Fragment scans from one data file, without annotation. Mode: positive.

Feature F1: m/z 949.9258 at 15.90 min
71.085[455], 94.919[337], 143.984[451], 675.646[652], 676.659[999], 834.207[526], 905.569[486]

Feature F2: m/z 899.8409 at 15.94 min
73.937[106], 151.090[106], 537.794[144], 899.837[999]

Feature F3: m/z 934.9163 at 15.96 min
85.101[333], 108.102[263], 322.360[334], 442.884[295], 548.311[328], 647.622[999], 661.646[774], 859.442[296], 919.422[317]

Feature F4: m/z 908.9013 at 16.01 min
71.085[621], 85.101[486], 165.885[412], 193.021[452], 273.225[434], 431.257[509], 506.204[547], 593.557[595], 621.613[885], 635.625[999], 636.804[590], 719.163[468], 797.892[566]

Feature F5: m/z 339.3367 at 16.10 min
51.920[40], 60.924[41], 84.080[211], 142.948[573], 339.335[999]

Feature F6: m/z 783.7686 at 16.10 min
161.177[262], 369.352[226], 370.353[979], 371.356[999], 372.359[372], 408.343[244], 549.530[260], 673.601[263]

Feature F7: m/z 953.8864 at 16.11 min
128.939[125], 299.695[121], 305.687[128], 412.917[135], 565.228[152], 953.882[999]

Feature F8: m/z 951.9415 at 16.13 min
71.085[999], 81.075[419], 132.114[449], 200.812[472], 280.094[489], 598.644[521], 677.661[687]

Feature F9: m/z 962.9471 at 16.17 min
70.235[621], 105.561[608], 154.209[613], 168.254[730], 232.658[735], 675.655[999], 762.635[882], 856.597[925]

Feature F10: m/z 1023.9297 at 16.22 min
120.151[213], 152.824[186], 212.193[215], 873.788[248], 891.922[303], 1023.923[999]

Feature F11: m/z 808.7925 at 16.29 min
58.078[78], 66.966[75], 149.133[87], 161.806[101], 218.928[94], 369.349[999], 399.411[120], 647.552[122]

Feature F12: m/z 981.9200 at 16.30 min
114.000[161], 176.864[185], 194.822[170], 204.819[190], 271.143[179], 320.711[204], 539.733[213], 587.020[210], 981.916[999]

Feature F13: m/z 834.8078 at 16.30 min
66.079[167], 150.983[200], 161.132[311], 232.277[210], 289.800[222], 312.731[215], 369.351[999], 390.716[203], 397.243[217], 446.853[200], 471.076[237], 831.298[304]

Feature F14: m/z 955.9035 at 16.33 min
93.116[120], 93.959[119], 103.017[140], 148.981[140], 153.950[176], 955.893[999]

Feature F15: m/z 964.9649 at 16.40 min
85.101[822], 128.146[757], 297.277[669], 691.686[999], 739.277[725]

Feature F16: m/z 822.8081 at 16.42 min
114.143[205], 191.920[200], 215.177[270], 363.207[241], 369.349[999], 470.307[299], 715.887[286]

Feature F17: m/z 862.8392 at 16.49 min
68.955[127], 80.017[117], 289.359[151], 305.884[172], 369.350[999], 467.974[162], 618.600[210], 720.790[237]

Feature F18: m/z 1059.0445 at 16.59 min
97.101[317], 304.237[359], 567.028[390], 595.556[347], 647.635[756], 785.759[999], 1009.866[504]

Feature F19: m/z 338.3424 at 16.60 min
125.088[36], 142.948[999], 172.956[40], 176.942[40], 338.340[144]

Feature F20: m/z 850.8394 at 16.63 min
79.008[212], 104.082[210], 175.160[183], 369.350[999], 603.157[256], 752.377[268]

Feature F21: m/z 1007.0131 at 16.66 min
71.086[401], 153.805[360], 166.791[351], 212.076[463], 236.984[351], 237.862[356], 540.096[410], 565.551[542], 733.739[999], 851.918[402]

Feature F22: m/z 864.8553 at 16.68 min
129.872[62], 141.924[59], 143.040[58], 147.117[99], 161.132[77], 369.350[999], 477.110[66], 704.485[70], 835.745[78]

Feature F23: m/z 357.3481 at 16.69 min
53.280[77], 58.687[75], 65.138[85], 65.779[95], 127.424[92], 221.352[132], 243.312[122], 339.335[154], 357.346[999]

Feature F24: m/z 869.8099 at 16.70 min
123.747[269], 183.070[290], 247.452[342], 368.003[310], 869.799[999]

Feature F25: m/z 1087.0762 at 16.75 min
79.957[307], 96.867[349], 105.136[343], 130.172[396], 256.905[354], 294.138[354], 333.220[381], 341.050[368], 619.612[399], 651.227[372], 813.801[999], 850.486[452]

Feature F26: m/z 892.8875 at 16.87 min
120.092[131], 135.117[149], 304.162[138], 357.785[164], 369.351[999], 459.875[184], 529.877[152], 788.842[149]

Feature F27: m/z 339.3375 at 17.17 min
57.020[29], 70.103[32], 72.001[35], 84.080[202], 142.948[311], 339.335[999]

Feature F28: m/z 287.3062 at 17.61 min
61.948[43], 164.929[78], 270.279[147], 287.305[999]

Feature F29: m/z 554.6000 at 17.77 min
56.947[62], 59.957[62], 96.861[90], 129.117[70], 268.299[999], 290.307[86], 379.845[90], 554.594[251]

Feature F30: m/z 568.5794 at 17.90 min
50.916[120], 84.081[185], 120.943[140], 169.066[154], 171.977[192], 178.989[176], 192.921[163], 222.186[181], 268.300[286], 282.277[999], 287.306[220], 301.285[188], 401.043[207], 489.656[194], 508.116[190], 568.571[573]

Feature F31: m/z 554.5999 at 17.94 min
226.073[27], 268.299[999], 287.305[195], 341.351[87], 554.597[304]

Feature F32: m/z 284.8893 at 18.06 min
76.992[145], 80.948[223], 164.930[999], 266.876[203]

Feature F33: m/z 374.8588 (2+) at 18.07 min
87.139[358], 97.157[394], 110.327[496], 125.437[400], 157.539[407], 219.395[389], 222.930[409], 225.934[452], 250.531[425], 264.638[391], 288.860[506], 306.869[645], 328.851[999], 357.344[995]

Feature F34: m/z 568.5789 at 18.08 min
84.081[346], 268.300[400], 268.707[168], 282.277[999], 287.305[356], 375.238[170], 568.572[729]

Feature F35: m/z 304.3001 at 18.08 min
92.946[46], 111.116[341], 164.930[210], 199.169[137], 304.298[999]

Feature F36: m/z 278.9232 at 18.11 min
57.070[219], 149.023[999], 164.929[315], 167.034[23], 232.916[31]

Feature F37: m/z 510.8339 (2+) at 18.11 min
85.329[201], 111.547[187], 203.603[186], 203.659[207], 328.852[383], 350.834[570], 365.281[233], 393.498[227], 396.839[999], 612.145[237], 763.892[343]

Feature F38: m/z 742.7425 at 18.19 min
56.073[364], 149.964[454], 180.974[379], 258.935[373], 266.868[429], 352.695[398], 502.328[559], 528.778[999], 546.785[752], 683.588[497]

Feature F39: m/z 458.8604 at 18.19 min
142.948[23], 164.930[282], 244.895[142], 262.906[999], 262.935[23]

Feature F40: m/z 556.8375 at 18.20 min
142.948[21], 164.929[97], 244.896[48], 262.906[999], 339.230[24], 542.987[21]

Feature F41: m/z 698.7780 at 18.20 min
50.039[54], 69.909[54], 93.045[60], 115.837[77], 277.059[74], 386.835[203], 401.159[88], 404.846[999], 502.824[209], 551.476[77]

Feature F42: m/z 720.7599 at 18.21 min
58.073[318], 64.022[331], 67.925[377], 80.062[364], 129.056[408], 216.158[539], 314.786[456], 426.826[946], 524.806[999]

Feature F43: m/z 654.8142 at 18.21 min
103.851[21], 164.930[37], 244.897[37], 262.906[999], 360.882[101]

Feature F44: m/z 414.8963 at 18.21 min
120.966[999], 218.942[150]

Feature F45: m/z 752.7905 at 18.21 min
132.949[34], 255.286[34], 262.906[999], 360.883[328], 547.312[35]

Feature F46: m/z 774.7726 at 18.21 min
64.031[32], 158.032[49], 284.888[68], 382.865[999], 744.255[52]

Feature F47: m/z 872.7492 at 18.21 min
137.970[75], 284.888[87], 382.864[999], 394.935[86], 441.261[75], 464.181[83], 480.842[107], 861.402[89]

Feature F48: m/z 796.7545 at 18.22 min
56.920[90], 125.032[109], 404.847[999], 425.513[136], 502.821[356], 631.046[127]

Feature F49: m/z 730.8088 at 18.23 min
142.948[283], 240.924[999], 338.901[340], 368.245[23], 436.467[26]

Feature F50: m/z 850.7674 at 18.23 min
175.127[47], 195.176[49], 208.224[53], 262.906[999], 360.883[700], 390.196[49], 410.778[51], 614.514[60], 765.803[55], 779.569[53], 826.152[58]

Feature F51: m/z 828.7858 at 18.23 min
67.885[35], 72.927[43], 84.097[44], 142.948[175], 167.141[45], 178.915[44], 240.924[999], 314.359[49], 338.900[737], 436.527[41], 436.876[62], 576.160[62], 804.454[51]

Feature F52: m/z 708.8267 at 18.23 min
120.966[780], 148.950[27], 178.029[30], 218.920[30], 218.942[999], 235.812[31], 316.917[43], 375.705[39], 409.331[35], 424.757[37]

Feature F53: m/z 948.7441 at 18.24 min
91.859[84], 262.906[603], 360.882[999], 458.856[247], 664.203[95]

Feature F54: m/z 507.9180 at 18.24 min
98.984[98], 116.010[999], 196.961[377]

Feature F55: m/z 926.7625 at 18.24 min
68.888[74], 98.972[96], 120.131[87], 240.924[817], 319.225[93], 334.015[92], 338.901[999], 436.876[228], 910.915[106]

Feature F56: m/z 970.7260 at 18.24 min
165.075[100], 227.783[91], 230.037[91], 382.864[999], 480.839[183], 517.667[98], 862.411[109]

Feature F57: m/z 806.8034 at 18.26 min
59.020[40], 117.867[35], 120.966[458], 218.942[999], 316.918[44], 449.713[42]

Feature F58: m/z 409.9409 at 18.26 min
98.984[93], 116.010[999], 196.960[149]

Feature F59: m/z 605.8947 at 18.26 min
98.984[98], 116.010[999], 196.960[453], 213.987[32], 294.937[54], 493.734[21], 509.094[22]

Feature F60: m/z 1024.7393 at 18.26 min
73.032[108], 88.919[126], 121.905[120], 240.923[609], 338.900[999], 358.897[137], 436.874[426], 588.367[148], 605.420[140], 709.974[157], 781.086[145], 879.677[153], 902.021[183]

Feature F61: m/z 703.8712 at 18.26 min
86.987[27], 98.984[60], 100.079[29], 116.010[999], 133.910[38], 196.960[484], 213.987[41], 247.741[29], 267.805[32], 294.936[127], 475.661[36], 525.561[40]

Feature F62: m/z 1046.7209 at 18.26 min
81.096[116], 262.905[593], 360.882[999], 446.898[165], 458.859[545], 722.630[156]

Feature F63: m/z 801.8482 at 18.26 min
56.000[48], 85.054[53], 116.010[999], 196.960[549], 213.987[106], 294.937[111], 343.174[67], 557.074[73]

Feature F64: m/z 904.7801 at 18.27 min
89.087[56], 96.937[54], 120.965[539], 166.899[60], 218.942[999], 460.890[63], 538.221[65], 577.645[80], 788.354[70]

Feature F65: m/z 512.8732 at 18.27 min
120.966[999], 218.942[424]

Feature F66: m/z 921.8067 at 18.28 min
81.917[48], 120.966[310], 218.942[999], 316.919[171], 414.896[190], 688.897[68]

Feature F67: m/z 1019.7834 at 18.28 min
120.966[355], 138.905[86], 218.942[999], 228.791[93], 316.918[229], 376.738[100], 414.895[493], 765.161[108]

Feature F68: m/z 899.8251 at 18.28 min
92.046[100], 108.937[107], 116.010[999], 196.047[117], 196.961[730], 210.906[101], 213.986[134], 294.937[294], 423.199[108], 725.258[115]

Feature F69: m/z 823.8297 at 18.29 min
120.965[446], 218.233[48], 218.942[999], 256.967[42], 263.224[39], 316.919[115], 414.894[94], 514.724[56], 535.955[41], 574.427[64]

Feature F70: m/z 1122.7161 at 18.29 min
240.924[575], 279.202[191], 280.825[177], 338.899[999], 436.877[701], 1071.005[209]

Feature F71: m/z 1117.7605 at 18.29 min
95.115[190], 120.966[450], 198.848[184], 218.942[999], 316.917[367], 338.166[193], 400.965[196], 407.460[203], 414.895[656]

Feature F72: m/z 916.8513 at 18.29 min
74.980[104], 85.098[109], 95.866[117], 116.010[999], 196.960[577], 201.073[120], 203.994[125], 213.988[208], 294.937[349], 311.964[183], 392.915[169], 517.409[133], 897.351[170]

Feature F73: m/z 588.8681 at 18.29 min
64.841[36], 65.791[34], 78.339[39], 91.292[84], 98.984[375], 133.299[44], 185.245[61], 196.960[999], 211.497[47], 272.827[42]

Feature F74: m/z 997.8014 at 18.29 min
116.010[999], 196.961[550], 213.987[303], 245.212[219], 294.937[371], 304.156[240], 320.800[218], 392.912[290], 846.007[238], 950.861[272], 994.427[244]

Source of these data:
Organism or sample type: Homo sapiens
MS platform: Thermo Q Exactive Orbitrap
Preparation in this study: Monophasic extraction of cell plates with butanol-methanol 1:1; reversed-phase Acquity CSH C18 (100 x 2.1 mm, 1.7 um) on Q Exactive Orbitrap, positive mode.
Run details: material: prostate cancer cells; extract: butanol-methanol 1:1; genotype: THEM6 overexpression; strain: CWR22res; chromatography: Reversed phase; Acquity CSH C18 (100 x 2.1mm, 1.7um)
Study: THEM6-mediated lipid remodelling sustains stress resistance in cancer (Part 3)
